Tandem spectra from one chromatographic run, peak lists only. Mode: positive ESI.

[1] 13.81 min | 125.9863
Top: 84.960 | Mid: 102.987	107.058	111.040	112.997	114.025

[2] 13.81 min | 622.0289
Top: 622.026 | High: 540.011 | Mid: 196.993	229.944	243.934	248.826	251.796	266.947	269.945	285.949	342.045	392.968	395.904	420.879	450.809	455.970	469.737	476.986	483.865	497.374	602.076	617.919

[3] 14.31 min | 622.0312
Top: 622.024 | Mid: 225.039	226.923	245.943	393.969	477.982	552.149	558.018 | Low: 164.086	200.960	206.961	229.916	246.919	288.958	289.935	291.014	306.986	351.952	456.870	525.788	567.808	602.016

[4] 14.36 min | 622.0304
Top: 622.027 | Mid: 206.974	225.926	264.933	270.001	275.891	288.938	290.913	300.996	306.974	310.009	336.984	345.200	352.936	365.038	392.928	507.016	540.006	547.865 | Low: 204.971	356.981	418.802

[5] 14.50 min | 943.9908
Top: 943.990 | Mid: 124.035	325.939	407.909	408.809	414.035	450.839	559.832	646.945	686.983	703.662	716.737	719.617	814.586	830.674	831.800 | Low: 806.802

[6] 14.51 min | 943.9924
Top: 943.995 | Mid: 209.073	306.762	322.894	409.905	534.940	567.801	649.665	659.905	758.575	809.642	857.739 | Low: 495.061	639.520	710.916

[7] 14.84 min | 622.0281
Top: 622.031 | Mid: 157.085	186.959	210.921	245.940	289.939	307.966	329.960	353.957	429.914	477.996	539.999	567.908 | Low: 202.977	247.936	270.932	287.943	393.966	415.972	501.849	541.006	558.029

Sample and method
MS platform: maXis
Run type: standard
Method: maXis
Material: danofloxacin
Title: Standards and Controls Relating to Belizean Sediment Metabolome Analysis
